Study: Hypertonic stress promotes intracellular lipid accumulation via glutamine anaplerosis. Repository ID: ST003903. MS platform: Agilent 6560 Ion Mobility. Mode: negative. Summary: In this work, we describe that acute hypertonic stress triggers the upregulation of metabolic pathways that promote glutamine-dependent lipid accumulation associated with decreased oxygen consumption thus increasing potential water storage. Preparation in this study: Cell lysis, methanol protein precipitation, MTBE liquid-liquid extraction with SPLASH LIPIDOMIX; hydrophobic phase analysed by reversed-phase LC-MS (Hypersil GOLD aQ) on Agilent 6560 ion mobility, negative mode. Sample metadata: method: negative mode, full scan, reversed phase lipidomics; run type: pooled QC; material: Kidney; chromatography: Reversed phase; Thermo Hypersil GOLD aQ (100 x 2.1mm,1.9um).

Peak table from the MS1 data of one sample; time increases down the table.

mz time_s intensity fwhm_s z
575.324 239 2.1e4 18 1
173.045 239 1.9e4 18 -
452.276 240 1.3e4 16 1
528.274 240 1.3e4 15 1
259.118 240 8.7e3 33 -
562.315 241 1.1e4 21 1
285.207 242 1.4e4 17 -
911.596 243 1.4e4 16 1
265.148 244 1.2e4 10 -
985.612 245 2.2e4 15 1
297.153 245 9.6e3 13 -
321.243 246 1.2e4 19 1
1049.663 247 9.1e3 9 1
150.042 247 8.1e3 19 -
552.308 248 8.9e3 13 -
578.354 249 1.2e4 10 1
295.227 251 2.4e4 14 1
297.243 251 1.6e4 20 1
566.311 252 1.2e4 13 1
249.150 253 8.0e3 10 -
389.255 254 2.1e4 11 1
961.612 254 1.9e4 22 1
552.274 254 1.0e4 10 1
616.328 255 1.6e4 12 1
317.211 255 9.6e3 11 -
1017.594 255 7.9e3 13 1
993.593 256 1.1e4 12 1
595.289 257 2.5e4 20 1
1025.562 257 1.2e4 10 1
592.266 257 8.5e3 17 -
299.222 259 1.2e4 11 -
525.019 259 7.7e3 17 -
355.015 261 8.7e3 34 -
284.223 263 8.3e3 8 -
568.265 264 1.6e4 19 1
347.259 264 1.3e4 12 -
1001.562 266 1.8e4 12 1
415.271 266 9.5e3 13 -
409.237 267 1.4e4 10 -
504.309 267 1.3e4 15 1
455.015 267 9.5e3 78 -
514.338 267 8.0e3 11 -
466.294 269 9.7e3 10 -
410.267 271 7.9e3 10 -
571.289 272 1.8e4 12 1
269.212 273 1.0e4 19 -
317.005 276 8.3e3 42 -
488.322 277 1.9e4 11 1
488.278 277 1.5e4 18 -
534.327 278 1.2e4 12 -
559.374 278 9.6e3 10 -
552.329 279 2.5e4 16 1
313.238 279 9.8e3 20 -
286.998 279 8.8e3 74 -
242.988 280 8.0e3 19 -
276.995 281 9.3e3 43 -
242.991 282 8.3e3 24 -
299.003 284 8.3e3 26 -
451.015 284 8.2e3 23 -
363.009 285 8.0e3 66 -
417.210 286 2.4e4 19 1
650.403 286 1.1e4 12 -
339.007 286 9.0e3 52 -
464.278 287 1.4e4 12 1
254.988 288 8.3e3 52 -
281.000 289 8.6e3 62 -
273.011 290 8.8e3 36 -
415.014 291 8.3e3 96 -
417.011 291 7.9e3 36 -
547.023 292 7.7e3 63 -
488.359 295 8.1e3 11 -
617.365 296 1.3e4 23 -
512.335 298 1.5e4 10 -
997.625 298 1.1e4 10 1
557.321 300 1.3e4 12 1
608.318 301 1.7e4 11 1
327.254 302 8.0e3 23 -
1023.640 303 9.5e3 19 1
530.316 304 1.5e4 12 -
368.317 304 8.4e3 13 -
973.625 305 1.9e4 13 1
947.609 305 8.3e3 7 -
339.290 306 1.1e4 9 -
623.320 308 2.1e4 23 1
590.377 308 1.4e4 9 -
538.349 308 9.2e3 14 -
980.669 309 2.5e4 9 1
535.305 309 1.0e4 20 1
512.362 310 2.0e4 11 -
641.377 310 2.0e4 12 1
1030.684 310 1.2e4 8 1
1100.774 310 1.1e4 8 -
1623.125 311 1.1e4 7 1
1093.729 311 7.8e3 7 -
571.377 312 9.3e3 11 -
1056.700 313 7.8e3 12 1
634.334 314 1.3e4 13 -
583.334 314 1.0e4 15 -
1049.657 314 8.0e3 13 1
1013.728 316 1.7e4 9 1
423.384 317 1.9e4 14 1
1007.687 318 2.1e4 17 1
999.640 318 1.9e4 18 1
664.418 319 1.6e4 11 1
264.995 319 8.3e3 18 -
369.008 319 8.1e3 13 -
964.638 320 2.4e4 7 1
271.227 320 1.6e4 10 -
553.325 320 9.7e3 10 -
971.681 320 9.6e3 6 -
135.031 320 8.0e3 13 -
957.595 321 2.2e4 9 1
546.281 321 1.5e4 10 1
369.301 322 9.1e3 18 -
487.310 323 1.4e4 7 -
254.988 323 8.7e3 53 -
557.301 323 8.3e3 10 -
313.005 323 8.3e3 77 -
417.012 323 7.9e3 17 -
481.020 324 8.1e3 32 -
713.351 326 1.1e4 12 1
286.998 326 9.7e3 9 -
401.009 326 9.4e3 45 -
337.009 326 8.8e3 25 -
474.286 327 2.2e4 10 1
532.344 327 1.0e4 13 1
241.005 327 8.3e3 8 -
276.996 328 8.4e3 9 -
690.434 328 8.3e3 16 -
299.002 328 7.9e3 39 -
242.991 329 8.1e3 10 -
516.311 330 1.8e4 11 1
959.645 330 9.3e3 10 1
594.342 333 1.4e4 9 1
543.341 333 1.0e4 11 -
297.243 334 1.7e4 17 -
554.345 335 2.6e4 8 1
917.635 336 1.9e4 9 1
694.430 336 1.1e4 16 -
491.323 337 1.5e4 12 -
1080.672 337 8.2e3 9 1
490.329 338 8.0e3 13 -
563.342 339 9.0e3 11 -
600.385 340 1.9e4 10 1
943.650 342 8.7e3 9 1
506.287 343 8.7e3 8 -
945.665 344 1.3e4 8 1
286.997 344 1.0e4 17 -
466.294 345 1.7e4 9 1
580.361 346 1.6e4 13 -
393.009 347 8.9e3 85 -
276.993 347 8.6e3 11 -
279.003 347 8.0e3 28 -
435.287 348 1.1e4 11 -
242.988 348 8.8e3 27 -
517.337 349 1.1e4 13 -
512.332 349 9.7e3 12 -
520.385 351 1.0e4 9 -
625.336 351 9.0e3 19 -
337.007 351 8.1e3 7 -
241.008 352 9.1e3 86 -
227.201 353 1.3e4 9 -
449.312 353 8.7e3 9 -
389.008 353 8.6e3 55 -
532.326 353 8.5e3 22 -
623.415 354 1.6e4 10 1
359.003 354 9.3e3 73 -
303.004 354 7.9e3 24 -
269.002 355 1.1e4 128 -
264.991 355 9.5e3 59 -
191.180 355 8.1e3 6 -
285.001 356 9.0e3 67 -
229.196 356 8.5e3 6 -
283.003 357 1.0e4 26 -
570.368 357 1.0e4 10 -
276.997 357 9.6e3 35 -
492.309 357 8.9e3 12 -
241.005 357 8.4e3 9 -
461.019 357 7.9e3 60 -
618.377 358 1.9e4 12 1
391.006 358 1.0e4 131 -
274.999 358 8.5e3 81 -
345.009 358 8.4e3 44 -
429.016 358 7.8e3 29 -
355.014 359 1.1e4 105 -
369.008 359 8.7e3 10 -
242.992 359 8.4e3 7 -
273.015 359 7.8e3 12 -
463.017 360 8.0e3 128 -
381.008 362 9.2e3 59 -
537.319 363 1.9e4 12 1
453.394 363 1.3e4 22 -
299.003 363 9.4e3 24 -
352.195 364 9.1e3 6 -
421.012 364 9.1e3 123 -
571.027 364 8.8e3 59 -
273.007 364 8.1e3 10 -
507.020 364 7.9e3 24 -
315.008 364 7.7e3 38 -
994.936 365 1.3e4 21 -
254.993 365 8.2e3 8 -
337.008 365 8.1e3 23 -
475.326 366 1.1e4 9 -
281.000 367 1.2e4 73 -
477.343 367 9.3e3 9 -
431.014 367 8.8e3 41 -
559.026 368 8.5e3 144 -
231.004 369 9.1e3 21 -
242.988 369 8.7e3 9 -
479.020 369 8.0e3 109 -
274.996 370 9.1e3 10 -
453.015 371 8.5e3 102 -
381.337 372 1.7e4 13 -
451.015 372 9.5e3 58 -
471.010 372 7.8e3 7 -
540.366 373 1.9e4 10 1
371.219 373 1.2e4 11 -
173.045 373 9.8e3 32 -
286.999 373 9.5e3 10 -
230.987 373 8.2e3 31 -
474.286 374 1.3e4 35 1
636.350 375 1.6e4 10 1
585.350 375 1.2e4 12 -
617.030 375 8.1e3 53 -
459.322 376 1.7e4 9 1
545.023 376 8.7e3 150 -
359.006 376 8.2e3 14 -
297.002 377 1.0e4 20 -
379.008 377 8.0e3 34 -
549.363 378 1.3e4 10 -
450.298 378 1.1e4 10 -
385.010 378 9.1e3 43 -
369.002 380 9.7e3 74 -
336.999 381 8.8e3 6 -
1003.672 382 1.8e4 9 1
391.007 382 8.8e3 30 -
539.024 382 8.2e3 174 -
463.016 383 8.5e3 38 -
452.314 383 8.3e3 9 -
548.297 385 2.4e4 11 1
534.356 385 1.5e4 11 1
1029.687 385 1.2e4 8 1
485.340 386 1.2e4 12 -
319.001 388 1.0e4 16 -
407.008 389 7.9e3 9 -
291.233 390 2.5e4 7 -
719.564 390 2.0e4 7 1
325.003 390 8.4e3 85 -
555.024 390 8.0e3 107 -
279.003 390 7.8e3 69 -
411.347 391 1.3e4 9 -
1044.932 391 1.1e4 34 -
692.450 392 1.1e4 10 1
509.021 392 9.3e3 184 -
429.284 392 8.7e3 13 -
603.034 392 7.8e3 13 -
347.008 393 8.6e3 60 -
263.002 393 8.4e3 11 -
354.301 394 1.2e4 8 -
297.000 394 9.9e3 16 -
219.004 394 8.2e3 55 -
303.006 395 8.0e3 28 -
276.993 396 9.5e3 20 -
242.988 396 8.5e3 15 -
409.010 396 7.9e3 88 -
629.027 396 7.9e3 17 -
283.003 399 7.9e3 17 -
299.259 400 1.2e4 12 -
369.006 400 9.7e3 14 -
286.999 401 1.1e4 59 -
377.009 401 9.1e3 102 -
337.000 401 9.0e3 21 -
274.996 401 8.5e3 23 -
254.987 403 9.9e3 57 -
363.009 403 9.8e3 78 -
445.317 404 1.1e4 10 -
242.991 405 9.6e3 19 -
327.004 405 7.8e3 58 -
620.392 406 2.3e4 11 1
267.000 406 8.7e3 35 -
303.001 406 8.3e3 20 -
525.024 406 7.8e3 158 -
421.013 407 9.1e3 55 -
451.018 408 9.4e3 6 -
651.033 408 8.1e3 114 -
245.003 408 8.0e3 18 -
267.233 409 1.2e4 11 -
543.026 409 7.9e3 77 -
401.007 410 1.0e4 8 -
397.013 412 9.2e3 138 -
337.011 412 7.8e3 17 -
241.007 414 1.1e4 101 -
483.017 414 9.7e3 132 -
365.012 414 9.4e3 141 -
582.377 416 9.4e3 8 -
447.018 416 9.1e3 84 -
254.993 416 8.2e3 11 -
244.999 416 7.9e3 8 -
437.303 417 1.4e4 10 -
276.993 417 9.8e3 6 -
299.003 417 9.0e3 9 -
273.016 417 8.6e3 9 -
479.024 417 8.0e3 8 -
722.460 417 7.8e3 14 -
387.014 418 9.2e3 114 -
274.999 419 8.8e3 25 -
218.988 421 8.0e3 17 -
333.009 422 9.9e3 103 -
305.007 422 8.4e3 14 -
276.995 423 9.2e3 25 -
336.998 423 8.4e3 5 -
369.002 425 1.0e4 9 -
580.398 425 1.0e4 10 1
242.987 425 8.2e3 19 -
301.005 428 1.0e4 183 -
297.001 428 9.3e3 30 -
305.021 428 8.0e3 15 -
381.009 429 9.6e3 51 -
321.008 429 9.1e3 23 -
429.016 429 8.0e3 57 -
231.004 430 8.5e3 40 -
214.995 430 8.2e3 110 -
313.078 431 9.4e3 6 -
379.009 431 8.9e3 58 -
315.006 431 8.7e3 50 -
285.000 432 1.1e4 68 -
349.007 432 9.2e3 127 -
415.286 433 8.6e3 9 -
638.577 434 1.1e4 7 -
391.006 434 1.1e4 37 -
521.022 435 7.8e3 157 -
427.015 436 9.7e3 148 -
331.004 437 1.0e4 191 -
394.333 437 8.9e3 8 -
295.004 438 8.4e3 12 -
339.198 438 7.9e3 7 -
299.149 439 9.5e3 32 -
599.027 439 9.4e3 96 -
286.993 439 8.9e3 11 -
477.343 439 8.2e3 7 -
509.421 440 8.9e3 26 -
551.466 440 8.8e3 28 -
293.248 441 9.1e3 5 -
283.000 443 8.1e3 9 -
345.009 444 8.5e3 64 -
691.605 445 1.5e4 6 1
257.003 445 9.3e3 146 -
353.008 446 9.6e3 117 -
216.991 446 7.8e3 146 -
173.045 447 1.6e4 30 -
298.995 447 9.6e3 14 -
375.010 447 9.3e3 20 -
363.015 447 9.2e3 6 -
785.046 447 9.0e3 167 -
231.001 447 8.2e3 10 -
543.026 448 9.7e3 63 -
553.024 448 9.5e3 183 -
479.021 449 9.6e3 87 -
385.010 449 9.5e3 69 -
381.012 449 9.4e3 21 -
231.005 449 8.6e3 30 -
475.254 449 8.5e3 19 -
257.139 449 7.8e3 33 -
565.026 450 1.1e4 202 -
517.020 450 9.7e3 157 -
493.021 450 9.6e3 190 -
357.189 450 9.6e3 31 -
315.144 450 9.5e3 26 -
389.181 450 8.7e3 7 -
521.025 450 8.6e3 8 -
503.022 450 7.9e3 9 -
994.588 451 1.5e4 6 1
459.229 451 1.5e4 14 -
666.510 451 1.3e4 11 1
339.200 451 1.2e4 9 -
373.186 451 1.1e4 26 -
185.081 451 1.1e4 30 -
387.201 451 1.1e4 28 -
345.155 451 1.0e4 25 -
415.232 451 1.0e4 28 -
317.160 451 1.0e4 30 -
707.039 451 9.8e3 145 -
523.022 451 9.8e3 158 -
111.045 451 9.7e3 30 -
461.237 451 9.6e3 26 -
199.004 451 9.5e3 25 -
293.177 451 9.3e3 25 -
345.013 451 8.7e3 5 -
331.175 451 8.7e3 14 -
717.040 451 8.5e3 233 -
505.264 451 8.2e3 28 -
292.997 451 8.1e3 7 -
449.237 451 7.9e3 22 -
327.169 451 7.9e3 11 -
397.332 451 7.8e3 31 -
299.186 451 7.8e3 31 -
165.019 452 2.5e4 10 -
265.148 452 1.7e4 10 -
297.153 452 1.7e4 9 -
788.543 452 1.5e4 168 -
